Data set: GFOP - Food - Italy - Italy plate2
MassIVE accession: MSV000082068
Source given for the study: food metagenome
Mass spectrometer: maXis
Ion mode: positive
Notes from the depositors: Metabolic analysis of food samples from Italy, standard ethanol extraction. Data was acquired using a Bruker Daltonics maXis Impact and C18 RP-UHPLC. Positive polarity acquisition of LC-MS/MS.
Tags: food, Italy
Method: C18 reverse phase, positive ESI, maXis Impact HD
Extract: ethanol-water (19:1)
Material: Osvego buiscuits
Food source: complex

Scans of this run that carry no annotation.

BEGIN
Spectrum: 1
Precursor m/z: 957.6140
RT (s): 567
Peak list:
955.5919 -- 17
954.5903 -- 15
953.5859 -- 12
777.5497 -- 9
616.5015 -- 16
615.4962 -- 42
354.2711 -- 11
353.2674 -- 53
338.2773 -- 23
337.2741 -- 100
335.2573 -- 9
280.2342 -- 7
279.2313 -- 30
261.2213 -- 11
END

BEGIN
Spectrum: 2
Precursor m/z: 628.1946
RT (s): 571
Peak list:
371.0988 -- 16
360.0307 -- 14
359.0276 -- 27
357.0664 -- 26
356.0690 -- 35
355.0699 -- 100
301.0585 -- 12
300.0620 -- 19
299.0618 -- 66
286.0070 -- 17
285.0103 -- 40
281.0538 -- 19
225.0439 -- 32
223.0645 -- 56
END

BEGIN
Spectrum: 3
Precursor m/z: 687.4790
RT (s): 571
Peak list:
687.4751 -- 20
527.4899 -- 11
526.4835 -- 24
510.4837 -- 6
509.4760 -- 30
508.4731 -- 100
490.4623 -- 11
391.2412 -- 5
353.2808 -- 5
300.2907 -- 7
282.2799 -- 19
264.2697 -- 9
244.2285 -- 10
121.1006 -- 5
END

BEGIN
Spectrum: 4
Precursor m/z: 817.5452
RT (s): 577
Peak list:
817.5430 -- 100
815.5268 -- 1
599.4313 -- 1
538.3026 -- 1
537.3036 -- 4
523.3175 -- 1
522.3130 -- 2
521.3097 -- 9
339.2823 -- 1
337.2700 -- 2
335.2617 -- 1
319.2218 -- 1
184.0747 -- 1
END

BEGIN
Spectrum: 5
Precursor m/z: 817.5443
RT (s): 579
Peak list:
817.5441 -- 100
815.5235 -- 2
600.4399 -- 1
599.4254 -- 2
538.3006 -- 1
537.2992 -- 9
521.3112 -- 5
184.0720 -- 3
173.1342 -- 2
END

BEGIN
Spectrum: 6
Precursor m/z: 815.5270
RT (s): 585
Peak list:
815.5278 -- 100
536.2899 -- 2
535.2865 -- 10
521.3073 -- 9
184.0752 -- 11
END

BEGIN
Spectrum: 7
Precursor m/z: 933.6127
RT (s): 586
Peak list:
754.5509 -- 6
753.5510 -- 5
593.5076 -- 5
592.5018 -- 20
591.5003 -- 40
497.3193 -- 5
354.2706 -- 12
353.2691 -- 47
335.2574 -- 8
314.2799 -- 17
313.2743 -- 100
280.2329 -- 5
279.2281 -- 28
261.2242 -- 5
END

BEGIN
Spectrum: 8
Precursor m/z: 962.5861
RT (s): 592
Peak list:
962.5891 -- 100
959.0804 -- 1
799.5325 -- 1
684.3636 -- 2
683.3610 -- 5
682.3494 -- 2
681.3467 -- 6
489.7832 -- 1
489.2805 -- 2
337.2721 -- 1
335.2578 -- 1
END

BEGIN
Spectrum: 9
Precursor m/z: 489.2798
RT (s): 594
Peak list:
489.2820 -- 20
355.2207 -- 14
349.6603 -- 18
349.1580 -- 27
338.2103 -- 14
337.2743 -- 12
337.2028 -- 100
336.1889 -- 13
335.2571 -- 14
335.1894 -- 85
319.1930 -- 33
318.1838 -- 14
317.1797 -- 74
158.9955 -- 13
END

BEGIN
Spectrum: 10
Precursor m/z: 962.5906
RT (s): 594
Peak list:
962.5895 -- 100
959.5840 -- 1
800.5364 -- 1
799.5339 -- 1
684.3660 -- 2
683.3638 -- 5
682.3489 -- 2
681.3489 -- 7
489.7834 -- 2
489.2817 -- 2
349.1607 -- 1
337.2727 -- 1
END

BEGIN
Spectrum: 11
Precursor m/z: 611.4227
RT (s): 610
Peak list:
611.4229 -- 100
609.3372 -- 7
259.2047 -- 6
149.1277 -- 4
END

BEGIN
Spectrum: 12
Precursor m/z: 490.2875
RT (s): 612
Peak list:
490.2865 -- 8
359.1735 -- 12
355.2175 -- 12
350.6693 -- 15
350.1661 -- 41
338.2094 -- 18
337.2723 -- 14
337.2042 -- 100
321.0525 -- 6
320.1980 -- 7
319.1944 -- 32
228.0571 -- 6
219.0525 -- 6
170.9975 -- 7
END

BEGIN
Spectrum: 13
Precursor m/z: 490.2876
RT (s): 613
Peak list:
359.1717 -- 6
355.2179 -- 7
350.6703 -- 11
350.1671 -- 26
339.2072 -- 7
338.2098 -- 18
337.2759 -- 12
337.2043 -- 100
320.1962 -- 7
319.1945 -- 24
219.0536 -- 9
189.0073 -- 7
170.9966 -- 6
158.9975 -- 8
END

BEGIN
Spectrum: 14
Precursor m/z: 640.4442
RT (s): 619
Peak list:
640.4437 -- 100
365.3021 -- 5
283.2633 -- 7
END

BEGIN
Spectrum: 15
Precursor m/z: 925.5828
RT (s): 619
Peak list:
925.5878 -- 100
924.0551 -- 3
923.7708 -- 5
923.0096 -- 21
922.0129 -- 81
921.7529 -- 4
683.3663 -- 4
645.3464 -- 4
326.0608 -- 14
290.0391 -- 6
END

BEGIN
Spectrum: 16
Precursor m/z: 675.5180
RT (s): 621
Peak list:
675.5182 -- 100
673.4995 -- 20
577.5349 -- 4
393.2626 -- 5
365.1252 -- 4
337.2345 -- 12
END

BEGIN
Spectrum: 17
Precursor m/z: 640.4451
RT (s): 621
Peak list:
640.4456 -- 100
638.4703 -- 4
END

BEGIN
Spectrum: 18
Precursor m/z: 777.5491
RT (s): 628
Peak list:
429.0862 -- 19
372.1022 -- 15
371.1039 -- 28
359.0314 -- 30
357.0634 -- 15
356.0675 -- 21
355.0700 -- 100
337.2733 -- 19
299.0602 -- 54
285.0074 -- 20
281.0512 -- 15
225.0428 -- 13
223.0629 -- 40
184.0738 -- 22
END

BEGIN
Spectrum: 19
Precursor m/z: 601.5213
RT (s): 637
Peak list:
601.5249 -- 100
545.4935 -- 12
265.2486 -- 8
263.2380 -- 8
247.2417 -- 5
245.2284 -- 7
177.1610 -- 5
137.1288 -- 5
135.1154 -- 6
109.1001 -- 13
95.0839 -- 7
93.0683 -- 5
83.0870 -- 6
81.0689 -- 10
END

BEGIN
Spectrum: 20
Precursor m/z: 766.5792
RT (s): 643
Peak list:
766.5790 -- 100
590.5488 -- 4
END

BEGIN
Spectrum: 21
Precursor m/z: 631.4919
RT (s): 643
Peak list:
631.4900 -- 100
629.4785 -- 7
375.2500 -- 11
337.2688 -- 5
319.2217 -- 5
END

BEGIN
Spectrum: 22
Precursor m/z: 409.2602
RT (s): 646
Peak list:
355.2154 -- 9
339.2110 -- 6
338.2076 -- 21
337.2063 -- 100
320.1937 -- 4
319.1944 -- 24
278.1443 -- 4
158.9984 -- 5
156.0363 -- 4
127.0388 -- 4
END

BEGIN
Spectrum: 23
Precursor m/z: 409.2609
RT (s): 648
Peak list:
409.2549 -- 6
356.2197 -- 5
355.2163 -- 19
338.2092 -- 20
337.2056 -- 100
320.1938 -- 6
319.1963 -- 21
149.0136 -- 5
109.0624 -- 5
98.9754 -- 6
END

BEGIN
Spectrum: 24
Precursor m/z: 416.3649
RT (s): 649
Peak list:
416.3647 -- 24
205.1216 -- 3
192.1079 -- 3
191.1062 -- 24
177.0913 -- 10
163.0746 -- 5
152.0787 -- 11
151.0748 -- 100
150.0670 -- 26
149.0962 -- 5
135.0786 -- 3
123.0808 -- 4
122.0717 -- 3
END

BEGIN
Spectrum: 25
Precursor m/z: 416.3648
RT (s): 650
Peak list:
416.3666 -- 17
205.1203 -- 4
191.1055 -- 21
177.0912 -- 16
152.0791 -- 12
151.0749 -- 100
150.0666 -- 22
149.0959 -- 3
123.0793 -- 4
END

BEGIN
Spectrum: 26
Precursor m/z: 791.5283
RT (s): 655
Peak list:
791.5289 -- 100
789.5504 -- 7
616.5030 -- 2
615.4969 -- 3
537.2957 -- 1
536.2905 -- 2
535.2884 -- 8
521.3058 -- 1
512.2888 -- 2
511.2881 -- 6
509.3039 -- 1
507.2884 -- 1
483.2928 -- 1
337.2731 -- 1
END

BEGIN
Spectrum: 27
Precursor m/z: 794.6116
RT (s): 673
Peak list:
794.6122 -- 100
792.1033 -- 1
END

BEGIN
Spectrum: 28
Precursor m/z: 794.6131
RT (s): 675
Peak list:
794.6122 -- 100
791.5643 -- 1
END

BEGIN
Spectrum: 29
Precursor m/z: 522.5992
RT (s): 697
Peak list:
522.5974 -- 100
522.5045 -- 4
END

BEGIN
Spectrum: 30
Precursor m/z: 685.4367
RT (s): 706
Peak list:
685.4368 -- 100
END

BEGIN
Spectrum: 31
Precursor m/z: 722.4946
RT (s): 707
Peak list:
686.4411 -- 25
685.4365 -- 100
664.4586 -- 6
663.4551 -- 15
608.3955 -- 7
607.3923 -- 21
552.3333 -- 7
551.3279 -- 22
496.2695 -- 6
495.2670 -- 17
439.2051 -- 3
END

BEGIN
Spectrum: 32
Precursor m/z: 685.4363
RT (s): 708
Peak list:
685.4367 -- 100
END

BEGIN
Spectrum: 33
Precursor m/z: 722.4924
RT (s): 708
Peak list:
686.4406 -- 26
685.4365 -- 100
664.4581 -- 7
663.4564 -- 16
608.3959 -- 8
607.3910 -- 23
552.3340 -- 8
551.3303 -- 20
496.2722 -- 5
495.2653 -- 17
439.2066 -- 3
END

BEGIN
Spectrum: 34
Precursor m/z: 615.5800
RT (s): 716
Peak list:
615.5802 -- 100
615.4972 -- 10
END

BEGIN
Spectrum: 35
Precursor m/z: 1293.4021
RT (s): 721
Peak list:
1293.4050 -- 100
1291.3807 -- 4
1290.8949 -- 6
1290.4160 -- 5
310.2831 -- 7
309.2793 -- 33
307.2629 -- 13
END

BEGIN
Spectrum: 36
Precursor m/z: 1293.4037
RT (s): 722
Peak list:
1293.3986 -- 100
1291.4175 -- 4
1290.9072 -- 3
1290.4225 -- 3
310.2807 -- 5
309.2795 -- 30
307.2628 -- 8
END

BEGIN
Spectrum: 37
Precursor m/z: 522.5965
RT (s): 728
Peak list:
522.5972 -- 100
END

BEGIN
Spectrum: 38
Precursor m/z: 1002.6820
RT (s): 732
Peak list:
1002.6829 -- 100
1001.0055 -- 6
309.2798 -- 20
END

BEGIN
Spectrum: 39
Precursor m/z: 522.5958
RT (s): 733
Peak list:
522.5988 -- 100
END

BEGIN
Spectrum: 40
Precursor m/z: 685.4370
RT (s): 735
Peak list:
685.4382 -- 100
684.4323 -- 6
END

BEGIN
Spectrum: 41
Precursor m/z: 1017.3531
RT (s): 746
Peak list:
1017.3605 -- 100
1015.7010 -- 5
994.3375 -- 8
309.2780 -- 19
END

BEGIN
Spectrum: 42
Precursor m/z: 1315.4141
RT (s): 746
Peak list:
1315.4142 -- 100
1313.4520 -- 3
1312.9329 -- 2
1312.4182 -- 3
310.2815 -- 3
309.2786 -- 19
307.2643 -- 5
END

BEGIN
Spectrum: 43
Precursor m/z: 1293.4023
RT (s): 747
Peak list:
1293.4014 -- 100
1291.4238 -- 3
1290.9042 -- 3
1290.4163 -- 2
1289.9032 -- 2
1258.4087 -- 1
1002.6724 -- 1
310.2839 -- 3
309.2795 -- 15
308.2681 -- 1
307.2582 -- 2
283.2617 -- 1
265.2477 -- 1
263.2473 -- 1
END

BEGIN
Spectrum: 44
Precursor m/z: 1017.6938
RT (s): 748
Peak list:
1017.6927 -- 100
1016.0163 -- 6
1015.7032 -- 12
310.2802 -- 8
309.2797 -- 31
END

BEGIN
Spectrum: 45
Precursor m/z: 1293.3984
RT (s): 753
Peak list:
1293.4020 -- 100
1291.4297 -- 3
1290.9202 -- 3
1290.4230 -- 2
1289.8978 -- 1
1289.3995 -- 1
1002.6832 -- 1
789.5316 -- 1
525.3760 -- 1
310.2827 -- 5
309.2789 -- 14
307.2613 -- 2
265.2623 -- 1
END

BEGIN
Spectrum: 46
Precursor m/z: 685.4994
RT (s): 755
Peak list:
619.5189 -- 12
618.5184 -- 41
617.5128 -- 100
90.9769 -- 4
END

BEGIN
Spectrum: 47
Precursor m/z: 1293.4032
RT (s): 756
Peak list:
1293.3998 -- 100
1291.8728 -- 1
1291.4124 -- 3
1290.9136 -- 3
1290.4114 -- 2
1289.9127 -- 1
1258.3870 -- 1
789.5235 -- 1
701.4912 -- 1
613.4355 -- 1
310.2836 -- 4
309.2781 -- 21
307.2610 -- 4
265.2529 -- 1
END

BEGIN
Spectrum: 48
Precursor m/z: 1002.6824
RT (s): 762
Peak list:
1002.6791 -- 100
1001.0193 -- 3
310.2814 -- 4
309.2784 -- 21
END

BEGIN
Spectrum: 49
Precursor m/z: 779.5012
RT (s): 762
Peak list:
645.5348 -- 13
644.5298 -- 36
643.5265 -- 100
158.9652 -- 4
END

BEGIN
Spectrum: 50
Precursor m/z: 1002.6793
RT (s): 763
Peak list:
1002.6848 -- 100
1000.9923 -- 2
643.5314 -- 2
310.2848 -- 4
309.2785 -- 17
END

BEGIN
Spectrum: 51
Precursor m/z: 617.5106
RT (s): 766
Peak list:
617.5124 -- 100
615.5828 -- 57
540.0061 -- 92
END

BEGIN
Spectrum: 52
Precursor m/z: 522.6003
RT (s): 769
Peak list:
522.5987 -- 100
END

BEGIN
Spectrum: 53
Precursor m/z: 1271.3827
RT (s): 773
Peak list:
1271.3888 -- 100
1269.3768 -- 6
1268.8971 -- 11
1268.3843 -- 16
1267.8903 -- 23
1267.3895 -- 19
1266.8864 -- 5
310.2866 -- 3
309.2762 -- 16
307.2611 -- 3
END

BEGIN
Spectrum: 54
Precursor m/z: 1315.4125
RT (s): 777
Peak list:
1315.4152 -- 100
1312.9534 -- 2
1280.3965 -- 2
796.0473 -- 2
310.2799 -- 4
309.2800 -- 10
307.2606 -- 3
END
